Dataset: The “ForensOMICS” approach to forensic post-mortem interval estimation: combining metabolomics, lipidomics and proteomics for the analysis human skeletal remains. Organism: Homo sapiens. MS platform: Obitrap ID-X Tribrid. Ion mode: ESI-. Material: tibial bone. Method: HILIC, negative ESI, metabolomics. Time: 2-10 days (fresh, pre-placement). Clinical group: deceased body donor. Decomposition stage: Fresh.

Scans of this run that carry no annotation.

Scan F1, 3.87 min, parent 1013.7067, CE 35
100.9329	19%;
115.8479	17%;
115.9234	18%;
240.7376	22%;
255.2316	100%;
361.0752	27%;
540.2872	28%;
767.0256	25%;
958.0785	27%;
1013.6948	30%

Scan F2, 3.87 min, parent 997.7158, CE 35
163.8647	25%;
171.1014	27%;
209.1175	30%;
255.2320	100%;
264.8101	26%;
436.3870	30%;
489.0392	25%;
634.1084	34%;
767.4691	29%;
851.5136	30%

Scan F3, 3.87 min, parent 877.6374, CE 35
243.8438	28%;
281.2473	74%;
295.2261	39%;
297.2429	26%;
467.3566	27%;
581.4033	38%;
635.3799	27%;
741.6051	31%;
859.6288	28%;
877.6357	100%

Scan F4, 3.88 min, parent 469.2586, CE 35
82.9146	39%;
97.0214	30%;
112.9851	36%;
163.7955	30%;
315.0607	51%;
333.0721	82%;
423.1221	100%;
451.4825	33%;
455.9262	37%;
464.6505	33%

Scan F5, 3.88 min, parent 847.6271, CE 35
100.9329	4%;
167.1071	4%;
185.1168	5%;
259.7753	6%;
281.2466	23%;
297.2420	17%;
362.8775	5%;
583.3839	10%;
695.5446	5%;
847.6256	100%

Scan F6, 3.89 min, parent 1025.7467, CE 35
171.1017	14%;
240.8156	7%;
255.2318	8%;
281.2470	100%;
311.2209	13%;
329.2318	70%;
359.9584	8%;
593.4769	16%;
623.4488	13%;
856.9805	7%

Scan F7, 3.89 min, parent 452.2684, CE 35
73.0993	90%;
124.1425	92%;
139.1481	92%;
206.8733	89%;
226.9758	100%;
370.7957	96%;
411.7953	91%

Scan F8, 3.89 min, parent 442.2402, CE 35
84.2918	16%;
99.6051	16%;
119.3072	16%;
133.4622	16%;
166.9611	15%;
168.1831	19%;
173.4019	100%;
173.4116	78%;
185.4240	16%;
257.3455	14%

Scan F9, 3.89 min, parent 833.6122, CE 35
155.1071	7%;
225.1119	5%;
255.2312	12%;
295.2260	20%;
544.1740	5%;
555.3873	13%;
747.4017	5%;
757.1533	6%;
766.8917	7%;
833.6112	100%

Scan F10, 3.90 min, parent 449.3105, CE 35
78.9589	84%;
113.9600	81%;
192.2208	92%;
200.7640	91%;
260.2114	86%;
297.9660	94%;
343.0122	92%;
346.7362	83%;
407.3504	100%;
438.4523	87%

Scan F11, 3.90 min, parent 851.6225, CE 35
159.9509	14%;
199.1324	29%;
225.1118	19%;
227.8786	13%;
229.2158	13%;
255.2315	92%;
281.2466	17%;
295.2261	41%;
833.6099	59%;
851.6329	100%

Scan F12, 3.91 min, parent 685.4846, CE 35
112.9847	20%;
125.9747	21%;
193.8284	19%;
211.7589	19%;
215.8234	26%;
425.8860	23%;
484.0620	22%;
508.3250	100%;
534.5231	23%;
640.4244	37%

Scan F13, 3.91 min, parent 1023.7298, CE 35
171.1011	18%;
281.2470	100%;
285.7134	20%;
311.2218	22%;
413.4398	19%;
479.2980	18%;
645.4207	19%;
784.0110	22%;
814.8266	27%;
984.9517	25%

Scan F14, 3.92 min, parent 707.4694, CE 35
89.0702	78%;
181.8116	91%;
185.0988	92%;
197.2382	86%;
240.7277	85%;
277.8137	100%;
345.1718	96%;
620.6462	94%

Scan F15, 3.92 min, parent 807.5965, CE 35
155.1069	14%;
158.9744	14%;
255.2316	16%;
295.2266	8%;
386.1053	7%;
629.3256	10%;
629.5216	15%;
761.4221	14%;
795.0510	7%;
807.5955	100%

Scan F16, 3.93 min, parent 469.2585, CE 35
67.9956	27%;
98.0215	29%;
204.0128	26%;
219.8245	27%;
290.7472	29%;
315.0622	54%;
333.0719	83%;
423.1212	100%;
451.4222	29%;
457.1648	28%

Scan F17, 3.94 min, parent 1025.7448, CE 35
171.1017	12%;
281.2471	100%;
311.2213	41%;
329.2318	59%;
363.0462	12%;
457.5135	13%;
593.4783	22%;
621.4561	16%;
623.4466	16%;
969.3607	15%

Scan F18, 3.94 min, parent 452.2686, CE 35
81.9500	100%;
169.0959	79%;
241.8827	77%;
242.0880	79%;
346.3951	86%;
435.0122	81%

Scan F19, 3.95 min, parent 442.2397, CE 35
66.0812	86%;
115.9314	91%;
151.0667	88%;
232.0310	94%;
424.1087	100%

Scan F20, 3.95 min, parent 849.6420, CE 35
158.9742	4%;
169.1224	10%;
230.9283	4%;
281.2469	13%;
297.2423	11%;
389.9304	4%;
477.9106	4%;
652.6754	3%;
705.8648	4%;
849.6399	100%

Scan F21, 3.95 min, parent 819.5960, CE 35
125.0963	20%;
255.2316	13%;
263.9012	7%;
281.2466	7%;
293.2099	8%;
295.2255	18%;
379.9868	7%;
416.8342	7%;
773.5548	8%;
819.5946	100%

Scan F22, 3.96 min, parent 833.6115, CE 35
152.1692	5%;
155.1067	11%;
179.1391	5%;
181.1226	6%;
225.1116	6%;
255.2316	12%;
268.9270	6%;
295.2266	17%;
569.3687	8%;
833.6099	100%

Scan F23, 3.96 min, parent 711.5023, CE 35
85.0856	74%;
154.8101	77%;
160.8548	74%;
168.1383	74%;
194.7932	81%;
343.8557	100%;
594.6430	86%

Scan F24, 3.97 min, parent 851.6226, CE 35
100.9331	35%;
225.1125	38%;
255.2313	53%;
295.2255	50%;
361.9000	37%;
364.1882	33%;
413.6791	35%;
509.2793	38%;
812.8674	33%;
833.6116	100%

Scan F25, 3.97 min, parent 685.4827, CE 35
84.9409	42%;
118.9599	44%;
139.0923	51%;
139.8350	44%;
145.9902	44%;
249.2815	46%;
255.2324	49%;
347.1375	55%;
507.3193	100%;
639.4092	60%

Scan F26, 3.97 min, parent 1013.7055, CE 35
107.9843	35%;
143.0670	26%;
211.9850	34%;
255.2312	100%;
298.6973	45%;
314.1660	36%;
326.8506	41%;
869.0822	42%

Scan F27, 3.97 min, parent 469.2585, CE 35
104.9076	40%;
112.9849	38%;
124.8688	38%;
164.0072	40%;
310.7215	42%;
333.0716	98%;
349.7232	37%;
405.1109	47%;
423.1222	100%

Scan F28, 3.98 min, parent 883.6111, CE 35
103.8791	39%;
211.2527	76%;
231.1887	75%;
281.2483	100%;
293.7294	80%;
364.7488	81%;
546.9719	84%

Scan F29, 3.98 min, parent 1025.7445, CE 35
105.8782	16%;
150.9362	19%;
251.1520	24%;
281.2473	100%;
290.7503	22%;
329.2317	56%;
540.8832	25%;
694.0124	24%;
766.1958	32%;
912.1627	28%

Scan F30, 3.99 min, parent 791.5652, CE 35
97.0651	61%;
125.0966	42%;
281.2473	91%;
293.2107	61%;
388.2539	39%;
523.2947	41%;
553.6379	36%;
607.5840	44%;
629.4133	36%;
791.5682	100%

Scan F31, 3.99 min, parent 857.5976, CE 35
247.2345	34%;
252.1204	32%;
255.2317	64%;
393.1223	39%;
397.2031	41%;
431.5059	32%;
445.8288	33%;
697.4419	34%;
804.9625	37%;
857.6061	100%

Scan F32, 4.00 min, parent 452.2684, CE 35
70.6207	14%;
137.6721	16%;
140.7661	14%;
173.4007	28%;
173.4094	100%;
202.3622	15%;
290.6574	17%;
307.8936	15%;
319.1482	16%;
434.1234	15%

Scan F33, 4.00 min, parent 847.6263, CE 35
281.2469	18%;
294.7303	6%;
295.2266	7%;
297.2418	11%;
456.8253	6%;
501.8968	6%;
521.4130	6%;
583.3885	9%;
719.5087	6%;
847.6256	100%

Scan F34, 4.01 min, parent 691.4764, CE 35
229.7510	15%;
240.0580	14%;
281.2468	40%;
321.8271	14%;
403.6967	17%;
450.0172	14%;
564.6541	14%;
581.7077	14%;
627.5181	90%;
645.5288	100%

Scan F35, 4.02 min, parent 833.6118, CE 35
155.1069	9%;
255.2317	13%;
281.2475	10%;
295.2269	22%;
341.2191	8%;
712.1967	8%;
723.3308	9%;
787.4469	9%;
819.1442	9%;
833.6111	100%

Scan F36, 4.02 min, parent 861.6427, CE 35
181.1223	15%;
225.1121	21%;
243.1218	9%;
281.2471	16%;
297.2418	10%;
372.2197	5%;
490.4987	6%;
581.4043	8%;
597.3987	6%;
861.6418	100%

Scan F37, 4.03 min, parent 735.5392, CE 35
99.0083	20%;
111.0810	22%;
159.0778	14%;
183.1573	16%;
281.2468	23%;
384.1008	25%;
425.6768	19%;
671.2809	20%;
677.0977	19%;
735.5374	100%

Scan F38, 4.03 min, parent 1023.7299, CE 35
111.8712	25%;
118.9060	31%;
135.8874	29%;
163.8874	35%;
198.9640	39%;
255.2311	45%;
281.2467	100%;
520.0145	44%;
644.5493	41%;
920.0439	52%

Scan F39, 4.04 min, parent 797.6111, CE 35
100.9330	12%;
125.0964	17%;
158.9745	14%;
187.0967	12%;
255.2315	20%;
261.1328	10%;
306.3534	6%;
315.2519	18%;
317.2213	6%;
797.6107	100%

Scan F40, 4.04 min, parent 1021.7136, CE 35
206.2229	71%;
222.8240	66%;
258.1675	71%;
262.9092	75%;
267.9260	74%;
324.2824	79%;
352.9094	100%;
464.0798	82%;
482.7631	85%;
906.9362	90%

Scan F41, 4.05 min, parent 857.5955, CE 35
116.8541	35%;
161.9740	45%;
255.2314	100%;
464.7704	53%;
539.4592	50%;
593.3079	56%;
802.8433	58%;
807.5984	68%;
831.1405	55%;
857.6051	94%

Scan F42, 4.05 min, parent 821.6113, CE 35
125.0964	25%;
187.0965	8%;
255.2317	13%;
281.2473	19%;
295.2262	14%;
313.2365	10%;
557.2884	7%;
666.5169	6%;
775.5759	9%;
821.6105	100%

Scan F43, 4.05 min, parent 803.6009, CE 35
125.0965	31%;
187.0963	16%;
279.2310	20%;
297.2424	34%;
333.7416	12%;
367.8571	13%;
386.6853	10%;
541.3773	13%;
665.6413	10%;
803.6007	100%

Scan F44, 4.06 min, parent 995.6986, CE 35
136.8984	27%;
158.9745	36%;
197.8570	32%;
255.2312	100%;
306.8935	37%;
510.1348	42%;
663.9590	41%;
702.7886	43%

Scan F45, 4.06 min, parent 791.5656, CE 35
158.9737	22%;
177.1183	23%;
234.0249	27%;
238.2275	29%;
255.2323	41%;
281.2464	34%;
293.2112	26%;
394.1055	26%;
502.7565	28%;
791.5705	100%

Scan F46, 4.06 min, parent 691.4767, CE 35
232.2787	17%;
252.2360	12%;
281.2494	14%;
593.2625	15%;
627.5176	100%;
645.5297	92%

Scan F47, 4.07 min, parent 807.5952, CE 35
195.9351	12%;
255.2308	14%;
269.2107	12%;
396.2280	14%;
561.9695	11%;
629.5170	19%;
742.4259	12%;
761.4189	36%;
761.5536	14%;
807.5964	100%

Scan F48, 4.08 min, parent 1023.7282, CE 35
102.8544	26%;
147.1593	35%;
281.2469	100%;
295.2272	42%;
324.7555	44%;
424.9737	46%;
501.7773	43%;
540.3340	46%;
585.3357	53%

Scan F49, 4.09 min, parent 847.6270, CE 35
158.9746	9%;
163.9360	8%;
167.1068	10%;
215.1264	9%;
237.9898	8%;
281.2473	9%;
310.7683	9%;
385.8041	9%;
513.3693	9%;
847.6259	100%

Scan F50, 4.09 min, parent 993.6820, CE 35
100.9331	65%;
210.1136	87%;
414.6841	100%;
478.8170	96%;
595.9064	88%

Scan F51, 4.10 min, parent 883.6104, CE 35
124.0597	49%;
136.0553	59%;
210.7951	71%;
255.2321	100%;
268.0833	67%;
307.0370	75%;
487.7292	80%;
504.3161	79%;
529.8999	75%;
831.5113	72%

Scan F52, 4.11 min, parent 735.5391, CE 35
90.9768	10%;
99.0081	24%;
124.1446	15%;
136.1089	13%;
173.0810	17%;
271.7983	21%;
450.2554	22%;
540.3284	22%;
688.5756	20%;
735.5398	100%

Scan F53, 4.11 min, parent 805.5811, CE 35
100.9331	20%;
111.0808	36%;
158.9747	23%;
281.2472	36%;
293.2108	31%;
511.3637	19%;
523.3265	18%;
627.5186	100%;
759.6147	56%;
805.5840	33%

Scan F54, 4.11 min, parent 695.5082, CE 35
85.0692	45%;
136.9542	52%;
163.1398	47%;
163.1486	46%;
281.2464	100%;
477.0078	49%;
536.4503	50%

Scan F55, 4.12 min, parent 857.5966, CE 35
134.0480	64%;
171.9129	71%;
195.0746	72%;
198.2538	79%;
255.2322	100%;
274.0757	81%;
292.3209	89%;
466.2250	92%;
534.3495	92%;
826.3755	92%

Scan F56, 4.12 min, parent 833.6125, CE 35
181.1228	9%;
232.0082	8%;
235.0142	8%;
255.2314	13%;
273.1303	9%;
281.2479	8%;
570.5358	8%;
570.5949	8%;
796.7748	8%;
833.6105	100%

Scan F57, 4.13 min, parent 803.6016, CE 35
125.0968	29%;
187.0954	14%;
279.2312	20%;
297.2420	29%;
459.7383	15%;
523.3600	16%;
541.3712	20%;
759.7070	14%;
763.8416	15%;
803.6013	100%

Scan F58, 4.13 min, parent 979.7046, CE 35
189.2080	74%;
234.8634	71%;
255.2316	100%;
304.1722	93%;
377.3815	77%;
434.6695	77%;
554.7228	77%;
771.7099	76%;
838.1937	80%

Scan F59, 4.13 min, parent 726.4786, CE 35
92.9324	33%;
112.9857	100%;
188.0320	26%;
202.8462	26%;
274.0229	22%;
378.2091	25%;
641.1467	26%

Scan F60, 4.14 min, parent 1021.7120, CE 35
190.8808	60%;
255.2306	69%;
281.2475	100%;
439.4164	61%;
565.4982	59%;
658.6068	65%;
675.2784	70%;
793.4241	80%;
818.6118	56%;
931.6527	89%
